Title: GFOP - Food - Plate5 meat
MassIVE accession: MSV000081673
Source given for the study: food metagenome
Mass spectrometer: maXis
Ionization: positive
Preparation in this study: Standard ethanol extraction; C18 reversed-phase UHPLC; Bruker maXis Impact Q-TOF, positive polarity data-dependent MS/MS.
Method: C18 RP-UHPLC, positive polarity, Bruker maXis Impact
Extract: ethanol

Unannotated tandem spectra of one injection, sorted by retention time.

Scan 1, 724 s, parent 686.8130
m/z (Th) | relative abundance
265.2624 | 6.8
309.2855 | 61.5
310.2885 | 12.6
409.2777 | 5.4
467.8243 | 6.3
505.3526 | 3.6
563.3934 | 3.2
683.4636 | 4.4
686.8177 | 100.0

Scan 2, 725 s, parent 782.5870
m/z (Th) | relative abundance
146.9845 | 100.0
184.0768 | 70.1
575.5182 | 15.7
576.5184 | 5.1
577.5320 | 35.2
578.5322 | 9.3
597.4968 | 21.9
598.4997 | 12.9
599.5137 | 45.2
600.5188 | 23.8
721.4923 | 20.3
722.4918 | 12.2
723.5101 | 65.7
724.5115 | 29.0
725.5118 | 7.2
779.5838 | 5.0
780.5700 | 39.9
782.5837 | 99.6

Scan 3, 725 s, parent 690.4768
m/z (Th) | relative abundance
309.2866 | 24.3
310.2916 | 5.5
311.2989 | 4.0
686.8193 | 10.0
687.1531 | 31.7
687.4869 | 31.5
687.8231 | 15.7
688.1501 | 7.1
688.4878 | 1.9
690.4777 | 100.0

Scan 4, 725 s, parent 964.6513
m/z (Th) | relative abundance
183.1787 | 1.9
199.1741 | 1.8
227.2056 | 21.7
228.2077 | 5.1
255.2363 | 10.8
256.2440 | 1.7
283.2706 | 1.7
886.1013 | 2.8
960.6617 | 1.3
962.1759 | 4.2
962.6678 | 2.4
963.1316 | 1.2
964.6511 | 100.0

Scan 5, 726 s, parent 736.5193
m/z (Th) | relative abundance
184.0771 | 8.0
309.2871 | 22.8
310.2905 | 9.3
734.5079 | 23.6
735.0078 | 23.7
736.5184 | 100.0

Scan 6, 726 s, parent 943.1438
m/z (Th) | relative abundance
133.0940 | 1.3
227.1587 | 1.1
227.2067 | 15.2
228.2054 | 2.8
255.2367 | 7.8
256.2400 | 2.5
939.6526 | 1.6
940.1613 | 1.8
940.6583 | 4.1
941.1645 | 1.1
943.1390 | 100.0

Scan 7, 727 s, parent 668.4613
m/z (Th) | relative abundance
283.2691 | 23.7
284.2714 | 3.2
309.2870 | 11.9
310.2834 | 1.5
311.3030 | 19.1
312.3019 | 3.2
665.4449 | 2.6
666.6147 | 1.9
668.4623 | 100.0

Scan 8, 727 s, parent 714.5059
m/z (Th) | relative abundance
309.2852 | 26.6
310.2885 | 6.2
711.4495 | 3.1
712.4920 | 15.5
712.9916 | 14.7
714.5043 | 100.0

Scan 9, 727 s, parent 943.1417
m/z (Th) | relative abundance
171.1412 | 1.0
183.1829 | 1.2
199.1737 | 1.7
227.2061 | 13.8
228.2096 | 2.5
255.2376 | 8.2
256.2467 | 2.1
309.2845 | 1.2
311.3008 | 1.1
780.5812 | 0.9
864.0941 | 2.5
907.6226 | 1.2
908.1197 | 1.1
940.1658 | 1.7
940.6812 | 1.9
941.1381 | 1.4
941.6369 | 1.0
943.1399 | 100.0

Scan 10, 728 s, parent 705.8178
m/z (Th) | relative abundance
309.2835 | 8.0
385.2507 | 4.6
394.2475 | 7.4
417.2664 | 5.5
423.2683 | 4.4
533.3332 | 4.9
668.4726 | 4.5
690.1356 | 4.6
690.4714 | 8.3
690.8254 | 8.6
703.4459 | 15.7
705.8146 | 100.0

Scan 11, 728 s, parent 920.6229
m/z (Th) | relative abundance
227.2061 | 21.8
228.2098 | 2.4
255.2368 | 11.6
256.2395 | 3.3
309.2859 | 2.5
782.5801 | 4.8
783.5979 | 2.4
886.1113 | 1.7
917.6031 | 1.9
918.1506 | 5.4
918.6535 | 4.3
920.6243 | 100.0

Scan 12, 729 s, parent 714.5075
m/z (Th) | relative abundance
309.2822 | 28.7
711.4384 | 7.2
712.1513 | 12.2
712.4877 | 40.7
712.8104 | 7.1
712.9926 | 14.9
714.5061 | 100.0

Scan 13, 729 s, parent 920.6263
m/z (Th) | relative abundance
199.1776 | 1.4
227.2077 | 11.3
228.2067 | 1.7
255.2382 | 13.2
256.2454 | 2.4
309.2881 | 2.5
311.3010 | 1.3
723.4979 | 1.3
782.5884 | 3.2
783.5869 | 2.4
784.5990 | 1.3
918.1450 | 3.7
918.6498 | 3.1
920.6247 | 100.0

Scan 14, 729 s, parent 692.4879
m/z (Th) | relative abundance
309.2451 | 1.6
309.2863 | 24.2
310.2939 | 5.9
311.2976 | 7.6
690.4703 | 11.5
690.9810 | 6.7
692.4901 | 100.0

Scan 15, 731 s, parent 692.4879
m/z (Th) | relative abundance
309.2851 | 27.2
310.2881 | 7.3
311.3006 | 7.8
312.3003 | 3.3
689.5805 | 2.7
690.4761 | 12.0
690.9813 | 16.4
692.4917 | 100.0

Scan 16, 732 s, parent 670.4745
m/z (Th) | relative abundance
283.2688 | 32.7
284.2718 | 6.4
309.2854 | 14.5
310.2889 | 5.2
311.3004 | 30.5
312.3036 | 7.0
667.1354 | 2.2
667.4420 | 7.5
668.1319 | 14.9
668.4593 | 18.7
668.6299 | 11.9
668.7986 | 3.9
668.9650 | 7.8
670.4747 | 100.0

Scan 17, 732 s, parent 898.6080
m/z (Th) | relative abundance
227.1769 | 2.1
227.2047 | 17.2
228.2091 | 3.4
255.2359 | 11.1
256.2479 | 1.8
311.2976 | 2.4
863.5861 | 1.5
896.1249 | 2.7
896.6237 | 3.6
898.6080 | 100.0

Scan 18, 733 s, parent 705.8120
m/z (Th) | relative abundance
394.2516 | 8.1
452.2929 | 6.4
475.2969 | 5.5
481.3127 | 5.0
510.3385 | 4.1
670.4783 | 7.6
670.9856 | 5.3
690.1336 | 5.1
690.4814 | 6.3
690.8115 | 5.8
703.4359 | 14.3
705.8142 | 100.0

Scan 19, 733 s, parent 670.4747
m/z (Th) | relative abundance
283.2686 | 26.8
284.2697 | 5.6
309.2841 | 11.9
310.2869 | 3.3
311.3003 | 19.1
312.3033 | 3.6
667.1165 | 1.9
667.4164 | 5.9
667.6209 | 2.0
668.1243 | 8.7
668.4583 | 20.1
668.5807 | 2.9
668.6324 | 8.3
668.7930 | 9.2
668.9600 | 6.4
670.4747 | 100.0

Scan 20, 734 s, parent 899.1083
m/z (Th) | relative abundance
227.2039 | 13.3
228.2070 | 2.1
255.2369 | 4.1
864.0948 | 1.6
896.6451 | 1.9
899.1089 | 100.0

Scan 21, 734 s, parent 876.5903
m/z (Th) | relative abundance
227.2035 | 13.8
255.2343 | 6.7
808.5992 | 4.4
809.6115 | 5.1
810.6172 | 2.3
842.0660 | 2.1
872.5999 | 3.3
873.1213 | 3.8
873.6050 | 2.3
874.0970 | 2.1
874.5660 | 2.2
874.6182 | 2.3
876.5938 | 100.0

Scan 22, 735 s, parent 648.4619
m/z (Th) | relative abundance
282.3196 | 4.4
309.2843 | 5.0
337.1082 | 10.3
646.4463 | 5.4
648.4611 | 100.0

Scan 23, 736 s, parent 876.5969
m/z (Th) | relative abundance
123.1243 | 2.1
227.2073 | 13.4
228.2039 | 2.1
255.2375 | 7.6
283.2658 | 2.5
808.5878 | 3.4
809.6077 | 3.0
810.6013 | 2.2
872.6082 | 3.5
873.0805 | 2.7
873.5994 | 5.2
874.1201 | 2.2
874.6182 | 2.3
876.5927 | 100.0

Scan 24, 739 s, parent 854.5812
m/z (Th) | relative abundance
146.9850 | 6.0
227.2053 | 8.8
255.2354 | 8.5
723.5034 | 3.7
724.5061 | 4.0
782.5789 | 3.5
783.5852 | 13.5
784.5774 | 3.3
851.5567 | 5.3
854.5793 | 100.0

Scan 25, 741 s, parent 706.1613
m/z (Th) | relative abundance
409.2725 | 5.4
467.3072 | 4.3
683.4704 | 4.0
703.4437 | 10.9
703.4999 | 4.9
706.1597 | 100.0

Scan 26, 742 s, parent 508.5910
m/z (Th) | relative abundance
270.3258 | 1.6
506.5665 | 4.4
508.5894 | 100.0

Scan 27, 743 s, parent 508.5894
m/z (Th) | relative abundance
135.0076 | 1.5
506.5745 | 1.8
508.5905 | 100.0

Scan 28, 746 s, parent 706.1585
m/z (Th) | relative abundance
467.3097 | 5.9
679.4709 | 7.9
703.4271 | 13.7
706.1609 | 100.0

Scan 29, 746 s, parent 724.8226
m/z (Th) | relative abundance
157.1274 | 8.6
452.2967 | 7.7
481.3102 | 7.9
685.4450 | 14.0
709.4911 | 20.5
722.4904 | 7.7
724.8240 | 100.0

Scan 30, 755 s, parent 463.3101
m/z (Th) | relative abundance
242.2882 | 13.5
463.3113 | 100.0

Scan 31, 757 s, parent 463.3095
m/z (Th) | relative abundance
242.2856 | 6.9
337.1664 | 7.6
463.3102 | 100.0

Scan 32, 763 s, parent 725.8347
m/z (Th) | relative abundance
135.0009 | 4.4
389.2530 | 5.3
467.3089 | 6.3
505.3403 | 6.1
679.4704 | 5.5
685.4438 | 11.8
686.4443 | 4.4
725.8397 | 100.0

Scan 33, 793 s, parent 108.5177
m/z (Th) | relative abundance
57.9396 | 67.4
88.0047 | 31.8
97.0097 | 100.0
99.9492 | 29.4
101.9480 | 53.4
106.0137 | 24.8

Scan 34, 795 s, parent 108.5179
m/z (Th) | relative abundance
57.9393 | 48.3
72.9379 | 33.1
88.0053 | 27.3
90.9493 | 45.3
97.0132 | 23.1
99.9492 | 100.0
101.9507 | 32.1
